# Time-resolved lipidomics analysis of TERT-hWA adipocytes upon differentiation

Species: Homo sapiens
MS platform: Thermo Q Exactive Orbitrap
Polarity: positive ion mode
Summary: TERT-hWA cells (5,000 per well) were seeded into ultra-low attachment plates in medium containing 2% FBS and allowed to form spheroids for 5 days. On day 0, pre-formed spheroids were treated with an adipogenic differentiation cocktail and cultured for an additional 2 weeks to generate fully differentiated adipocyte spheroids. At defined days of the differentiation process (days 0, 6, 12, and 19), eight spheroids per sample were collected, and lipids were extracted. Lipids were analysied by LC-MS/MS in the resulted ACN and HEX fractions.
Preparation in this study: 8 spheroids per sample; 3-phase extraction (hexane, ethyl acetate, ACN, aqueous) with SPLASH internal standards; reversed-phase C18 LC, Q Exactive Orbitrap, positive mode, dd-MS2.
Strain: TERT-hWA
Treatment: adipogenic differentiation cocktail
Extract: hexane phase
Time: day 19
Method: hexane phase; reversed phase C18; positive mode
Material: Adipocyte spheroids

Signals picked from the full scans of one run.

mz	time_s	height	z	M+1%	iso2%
311.1470	1013	4.8e4	-	-	-
1082.3297	1016	2.9e5	1	103	96
750.6619	1016	1.6e5	-	-	-
699.5972	1016	9.1e4	-	-	-
819.6490	1016	8.6e4	-	-	-
849.7529	1016	8.1e4	-	-	-
886.7679	1016	4.6e4	-	-	-
546.8319	1018	1.6e5	-	-	-
755.6172	1018	1.1e5	1	51	-
549.4885	1018	6.2e4	-	-	-
859.6773	1018	6.1e4	-	-	-
268.1756	1018	5.4e4	-	-	-
276.2174	1018	4.4e4	-	-	-
672.7782	1018	4.3e4	-	-	-
310.9132	1021	5.5e4	-	-	-
804.7076	1024	3.0e5	-	-	-
874.7870	1024	2.8e5	1	62	-
863.6348	1024	2.0e5	-	-	-
860.7714	1024	1.5e5	1	54	-
832.7408	1024	1.2e5	-	-	-
846.7578	1024	1.1e5	-	-	-
906.7755	1024	1.1e5	-	-	-
519.4415	1024	1.0e5	-	-	-
295.2119	1024	4.9e4	-	-	-
429.3192	1026	5.8e4	-	-	-
409.3724	1026	5.8e4	-	-	-
465.3779	1026	5.7e4	-	-	-
964.7868	1026	4.7e4	-	-	-
834.7542	1029	1.0e5	-	-	-
886.6978	1029	9.4e4	-	-	-
260.1939	1029	5.2e4	-	-	-
872.6839	1032	1.3e5	-	-	-
806.7232	1032	1.1e5	1	68	-
918.8120	1032	9.1e4	1	69	-
269.1747	1032	5.4e4	-	-	-
441.7884	1034	8.0e4	-	-	-
304.3002	1034	4.1e4	-	-	-
848.7695	1037	1.8e5	1	47	-
822.7532	1037	1.2e5	-	-	-
808.7400	1037	7.5e4	-	-	-
764.7351	1037	6.9e4	-	-	-
1159.9105	1037	6.8e4	-	-	-
332.2063	1037	6.1e4	-	-	-
840.7079	1040	2.8e5	1	55	-
845.6636	1040	2.0e5	1	61	-
780.7069	1040	1.0e5	-	-	-
921.8305	1040	5.8e4	-	-	-
377.3266	1040	5.1e4	-	-	-
272.9412	1040	4.8e4	-	-	-
906.8246	1040	4.4e4	-	-	-
837.6395	1042	2.5e5	1	55	26
335.2212	1042	6.7e4	-	-	-
352.2483	1042	5.9e4	-	-	-
845.7432	1045	7.2e4	-	-	-
329.2301	1045	5.1e4	-	-	-
434.7806	1045	5.1e4	-	-	-
885.6701	1048	2.1e5	1	67	-
777.8133	1048	4.6e4	-	-	-
733.5757	1050	2.5e5	1	50	-
913.6700	1050	1.8e5	1	62	-
412.8536	1050	1.5e5	-	-	-
604.7907	1050	4.9e4	-	-	-
476.9047	1050	4.3e4	-	-	-
994.3313	1053	1.6e5	1	82	70
774.2727	1053	4.5e4	-	-	-
289.1414	1053	4.4e4	-	-	-
809.6638	1056	2.3e5	1	60	-
490.8699	1056	1.4e5	-	-	-
311.1470	1056	4.8e4	-	-	-
828.8105	1058	9.4e4	-	-	-
825.6380	1058	8.0e4	-	-	-
267.1206	1058	5.0e4	-	-	-
887.6527	1061	1.8e5	1	59	-
515.8923	1061	1.4e5	-	-	-
558.8576	1061	1.1e5	-	-	-
257.1361	1061	1.0e5	-	-	-
274.8815	1061	9.0e4	-	-	-
293.1732	1061	6.5e4	-	-	-
270.9779	1061	6.1e4	-	-	-
408.9177	1061	6.0e4	-	-	-
470.8126	1061	5.9e4	-	-	-
450.3582	1061	5.9e4	-	-	-
752.7905	1061	5.7e4	-	-	-
394.3013	1061	5.6e4	-	-	-
337.2352	1061	5.3e4	-	-	-
1156.3483	1064	2.8e5	1	116	-
410.8566	1064	2.3e5	-	-	-
299.1104	1064	2.1e5	-	-	-
317.1152	1064	1.6e5	-	-	-
614.8193	1064	1.3e5	-	-	-
281.1733	1064	1.2e5	-	-	-
505.8635	1064	1.1e5	-	-	-
799.6219	1064	1.0e5	-	-	-
348.9905	1064	9.7e4	-	-	-
573.8507	1064	9.4e4	-	-	-
616.8163	1064	8.5e4	-	-	-
331.2231	1064	6.5e4	-	-	-
267.1578	1064	6.4e4	-	-	-
468.8155	1064	6.0e4	-	-	-
251.1637	1064	5.9e4	-	-	-
514.8764	1064	5.5e4	-	-	-
442.3028	1064	5.1e4	-	-	-
391.1076	1064	4.9e4	-	-	-
429.2613	1064	4.7e4	-	-	-
344.8660	1066	1.1e5	-	-	-
548.8289	1066	1.0e5	-	-	-
567.3218	1066	9.0e4	-	-	-
626.8452	1066	8.5e4	-	-	-
350.9874	1066	8.2e4	-	-	-
299.1469	1066	6.5e4	-	-	-
427.8470	1066	6.5e4	-	-	-
276.8786	1066	5.8e4	-	-	-
284.9935	1066	5.7e4	-	-	-
335.1748	1066	5.7e4	-	-	-
701.4091	1066	5.4e4	-	-	-
385.2353	1066	5.2e4	-	-	-
255.0590	1069	2.5e5	-	-	-
773.6065	1069	1.2e5	-	-	-
425.2152	1069	9.9e4	-	-	-
256.8508	1069	7.7e4	-	-	-
349.0603	1069	6.5e4	-	-	-
271.0331	1069	6.4e4	-	-	-
271.1155	1069	6.2e4	-	-	-
351.2432	1069	5.2e4	-	-	-
571.4363	1069	5.2e4	-	-	-
553.4600	1072	2.2e5	1	43	-
651.8673	1072	7.4e4	-	-	-
368.8833	1072	5.2e4	-	-	-
538.8001	1072	5.1e4	-	-	-
915.6845	1074	2.0e5	-	-	-
441.2982	1074	1.9e5	-	-	-
922.8422	1074	7.5e4	-	-	-
269.1363	1074	7.0e4	-	-	-
340.9296	1074	6.9e4	-	-	-
301.1620	1074	5.7e4	-	-	-
563.8220	1074	5.0e4	-	-	-
863.6546	1080	1.9e5	1	59	-
731.6175	1080	8.4e4	-	-	-
939.7650	1080	6.3e4	-	-	-
332.3313	1080	4.2e4	-	-	-
726.6595	1082	1.7e5	1	43	-
873.7496	1082	1.4e5	-	-	-
284.2666	1082	7.5e4	-	-	-
709.8255	1082	6.8e4	-	-	-
261.2427	1082	6.7e4	-	-	-
300.2169	1082	5.2e4	-	-	-
285.2983	1082	4.9e4	-	-	-
672.7782	1082	4.7e4	-	-	-
866.7794	1085	2.9e5	-	-	-
881.6342	1085	2.5e5	1	82	51
868.7925	1085	2.2e5	1	62	-
934.8096	1085	2.1e5	1	63	-
1027.6429	1085	1.8e5	-	-	-
959.6507	1085	1.7e5	1	68	-
818.5970	1085	1.4e5	-	-	-
922.7688	1085	1.1e5	1	82	-
736.5433	1085	7.2e4	-	-	-
950.6271	1085	5.9e4	-	-	-
381.3405	1085	5.3e4	-	-	-
760.8228	1088	1.5e5	-	-	-
908.6529	1088	1.1e5	-	-	-
888.7638	1088	9.6e4	-	-	-
443.3346	1088	8.9e4	-	-	-
305.2526	1088	7.1e4	-	-	-
1017.6107	1088	6.9e4	-	-	-
272.2586	1088	6.4e4	-	-	-
762.8199	1088	5.4e4	-	-	-
402.3581	1088	4.7e4	-	-	-
271.1525	1090	8.0e4	-	-	-
615.4874	1090	6.0e4	-	-	-
272.2222	1090	5.6e4	-	-	-
385.7754	1090	5.4e4	-	-	-
276.1191	1090	5.2e4	-	-	-
920.8261	1093	1.3e5	1	61	-
982.7258	1093	1.3e5	-	-	-
403.2327	1093	1.2e5	-	-	-
1187.9407	1093	1.2e5	1	72	-
931.7582	1093	9.8e4	-	-	-
313.2353	1093	7.4e4	-	-	-
840.7632	1093	7.2e4	-	-	-
751.5613	1093	6.9e4	-	-	-
1059.5842	1093	6.8e4	-	-	-
356.3888	1093	6.5e4	-	-	-
274.2014	1093	5.9e4	-	-	-
368.2644	1093	5.6e4	-	-	-
775.6817	1096	2.3e5	-	-	-
908.7904	1096	2.1e5	1	59	-
923.6095	1096	1.4e5	-	-	-
991.5976	1096	1.3e5	-	-	-
1068.3471	1096	1.2e5	-	-	-
856.7322	1096	8.6e4	-	-	-
370.1289	1096	8.2e4	-	-	-
257.1905	1096	8.0e4	-	-	-
261.1311	1096	7.1e4	-	-	-
319.2842	1096	6.5e4	-	-	-
563.3698	1096	6.3e4	-	-	-
251.1276	1096	6.0e4	-	-	-
933.6358	1098	2.7e5	1	52	-
1001.6260	1098	2.5e5	1	63	-
792.8279	1098	1.7e5	-	-	-
797.6011	1098	1.4e5	-	-	-
1069.6100	1098	1.4e5	1	67	-
646.4588	1098	6.2e4	-	-	-
422.2900	1098	5.3e4	-	-	-
493.4252	1101	1.7e5	-	-	-
809.7389	1101	1.2e5	-	-	-
830.7231	1101	7.2e4	-	-	-
377.3264	1101	5.7e4	-	-	-
766.7503	1104	1.9e5	-	-	-
889.6671	1104	1.7e5	1	66	-
829.6079	1104	9.5e4	-	-	-
928.8334	1104	7.8e4	-	-	-
420.9685	1104	5.3e4	-	-	-
428.1992	1107	7.9e4	-	-	-
462.1469	1107	7.7e4	-	-	-
752.7913	1107	5.9e4	-	-	-
448.3506	1107	5.2e4	-	-	-
761.6065	1109	1.8e5	1	43	-
411.1724	1109	8.3e4	-	-	-
499.9051	1109	5.9e4	-	-	-
400.2979	1109	5.8e4	-	-	-
925.7262	1112	2.3e5	1	62	-
694.8329	1112	7.7e4	-	-	-
450.3582	1112	5.8e4	-	-	-
610.6253	1112	5.4e4	-	-	-
362.7591	1112	5.1e4	-	-	-
286.9074	1115	8.0e4	-	-	-
301.9005	1115	7.7e4	-	-	-
363.9300	1115	7.2e4	-	-	-
281.1652	1115	7.2e4	-	-	-
310.9130	1115	5.1e4	-	-	-
853.6690	1117	2.0e5	1	59	-
573.8505	1117	8.3e4	-	-	-
504.3617	1117	8.0e4	-	-	-
284.9934	1117	6.5e4	-	-	-
252.9974	1117	6.2e4	-	-	-
470.8125	1117	6.1e4	-	-	-
548.8290	1120	9.2e4	-	-	-
616.8165	1120	8.0e4	-	-	-
261.1101	1120	7.7e4	-	-	-
538.8005	1120	5.5e4	-	-	-
429.3194	1120	5.4e4	-	-	-
437.8756	1123	1.5e5	-	-	-
331.2230	1123	6.8e4	-	-	-
422.8822	1126	1.9e5	-	-	-
431.9178	1126	7.7e4	-	-	-
372.1361	1126	7.2e4	-	-	-
709.5165	1126	7.0e4	-	-	-
402.8248	1126	5.9e4	-	-	-
719.8545	1126	5.8e4	-	-	-
379.9168	1128	1.9e5	-	-	-
478.8443	1128	1.9e5	-	-	-
583.8799	1128	1.4e5	-	-	-
325.2206	1128	8.9e4	-	-	-
351.2432	1128	8.3e4	-	-	-
311.2563	1128	6.2e4	-	-	-
313.1622	1128	5.8e4	-	-	-
349.0603	1128	5.5e4	-	-	-
1072.7410	1131	2.2e5	1	77	-
342.8689	1131	1.8e5	-	-	-
309.2038	1131	1.4e5	-	-	-
770.8516	1131	1.3e5	-	-	-
369.8880	1131	1.3e5	-	-	-
567.3218	1131	7.8e4	-	-	-
269.1362	1131	6.7e4	-	-	-
267.1581	1131	6.4e4	-	-	-
276.8787	1131	5.6e4	-	-	-
271.1154	1131	5.3e4	-	-	-
368.2647	1131	4.8e4	-	-	-
332.9993	1131	4.7e4	-	-	-
429.2407	1134	2.9e5	1	32	-
624.8481	1134	2.6e5	-	-	-
255.0589	1134	2.0e5	-	-	-
354.8947	1134	2.0e5	-	-	-
441.2981	1134	1.8e5	1	26	-
553.4602	1134	1.7e5	1	38	-
311.9292	1134	1.4e5	-	-	-
351.0996	1134	1.4e5	-	-	-
559.5182	1134	1.3e5	-	-	-
801.6389	1134	1.2e5	-	-	-
943.7160	1134	1.2e5	-	-	-
481.2848	1134	8.1e4	-	-	-
422.3268	1134	8.1e4	-	-	-
425.2151	1134	7.7e4	-	-	-
399.3084	1134	7.7e4	-	-	-
469.3297	1134	7.0e4	-	-	-
350.9873	1134	7.0e4	-	-	-
684.8042	1134	6.8e4	-	-	-
400.8279	1134	6.5e4	-	-	-
299.1469	1134	6.1e4	-	-	-
686.4402	1134	5.7e4	-	-	-
536.8034	1134	5.5e4	-	-	-
582.5945	1134	5.2e4	-	-	-
300.8957	1134	4.7e4	-	-	-
588.5530	1134	4.5e4	-	-	-
393.2977	1136	1.6e5	-	-	-
317.1151	1136	1.3e5	-	-	-
863.7114	1136	1.2e5	1	56	-
348.9905	1136	7.7e4	-	-	-
446.8881	1136	7.0e4	-	-	-
427.8471	1136	6.2e4	-	-	-
858.7557	1139	2.0e5	-	-	-
702.8641	1139	1.9e5	-	-	-
1143.3718	1139	7.4e4	-	-	-
352.2482	1139	6.2e4	-	-	-
366.2640	1139	5.9e4	-	-	-
465.3773	1139	5.3e4	-	-	-
590.3981	1139	5.1e4	-	-	-
460.3060	1139	4.8e4	-	-	-
754.6933	1142	1.0e5	-	-	-
493.4088	1142	1.0e5	-	-	-
380.2798	1142	7.4e4	-	-	-
272.9414	1142	5.2e4	-	-	-
762.8211	1142	4.6e4	-	-	-
884.7697	1144	1.5e5	-	-	-
851.7943	1144	1.1e5	-	-	-
289.1413	1144	5.6e4	-	-	-
909.6681	1147	2.2e5	-	-	-
987.6821	1147	2.1e5	1	56	-
1055.6720	1147	1.9e5	-	-	-
962.8387	1147	1.7e5	1	56	-
936.6893	1147	1.2e5	-	-	-
1045.6419	1147	1.0e5	-	-	-
560.4233	1147	1.0e5	-	-	-
950.7986	1147	1.0e5	-	-	-
846.6222	1150	1.6e5	-	-	-
319.2245	1150	1.1e5	-	-	-
304.2995	1150	6.5e4	-	-	-
951.6398	1155	2.3e5	-	-	-
273.1385	1155	1.1e5	-	-	-
388.2544	1155	8.0e4	-	-	-
263.0815	1155	7.3e4	-	-	-
295.2112	1155	6.2e4	-	-	-
1097.6481	1158	2.5e5	-	-	-
497.4245	1158	7.6e4	-	-	-
1019.6235	1161	1.7e5	1	101	-
890.7761	1161	1.6e5	-	-	-
891.7818	1161	1.6e5	-	-	-
328.3576	1161	1.3e5	-	-	-
351.3302	1161	9.0e4	-	-	-
299.2580	1161	8.1e4	-	-	-
269.1746	1161	6.7e4	-	-	-
286.2009	1161	6.5e4	-	-	-
316.2115	1161	5.7e4	-	-	-
700.6308	1163	2.2e5	-	-	-
296.2072	1163	1.1e5	-	-	-
571.4611	1163	1.1e5	-	-	-
1003.6398	1166	1.4e5	-	-	-
864.7600	1166	1.3e5	-	-	-
381.3400	1166	9.2e4	-	-	-
513.4195	1166	8.5e4	-	-	-
857.6373	1169	2.5e5	-	-	-
935.6473	1169	2.3e5	-	-	-
931.8514	1169	2.0e5	-	-	-
777.6957	1169	1.9e5	-	-	-
327.3817	1169	1.1e5	-	-	-
284.2667	1169	8.3e4	-	-	-
272.2582	1169	5.5e4	-	-	-
920.7016	1172	1.3e5	-	-	-
948.8036	1172	1.2e5	-	-	-
285.2426	1172	9.3e4	-	-	-
852.7978	1174	2.0e5	1	55	-
846.8214	1174	1.2e5	-	-	-
495.4399	1174	1.2e5	-	-	-
582.5103	1174	1.1e5	-	-	-
260.1937	1174	5.8e4	-	-	-
916.8295	1177	1.6e5	-	-	-
838.7807	1177	1.4e5	-	-	-
876.7151	1177	8.6e4	-	-	-
288.2250	1177	6.3e4	-	-	-
285.2979	1177	5.3e4	-	-	-
462.1469	1180	9.1e4	-	-	-
638.6571	1180	6.0e4	-	-	-
516.4254	1180	5.6e4	-	-	-
400.2969	1180	5.4e4	-	-	-
943.7156	1182	1.8e5	1	71	53
881.6976	1182	8.3e4	-	-	-
406.2799	1182	7.8e4	-	-	-
478.1779	1182	6.1e4	-	-	-
499.9046	1182	5.8e4	-	-	-
270.9777	1182	5.7e4	-	-	-
974.8079	1182	5.2e4	-	-	-
368.2917	1182	5.0e4	-	-	-
288.1802	1182	4.8e4	-	-	-
823.6801	1185	1.6e5	1	67	-
750.5596	1185	8.6e4	-	-	-
414.1829	1185	7.2e4	-	-	-
251.1275	1185	6.5e4	-	-	-
448.3504	1185	5.3e4	-	-	-
702.8650	1188	1.9e5	-	-	-
798.6680	1188	1.7e5	-	-	-
380.2795	1188	8.0e4	-	-	-
363.9295	1188	7.6e4	-	-	-
313.1617	1188	5.9e4	-	-	-
331.2228	1188	5.7e4	-	-	-
614.8189	1191	1.3e5	-	-	-
344.8657	1191	1.1e5	-	-	-
708.5106	1191	1.0e5	-	-	-
951.8191	1191	9.4e4	-	-	-
771.6492	1191	8.5e4	-	-	-
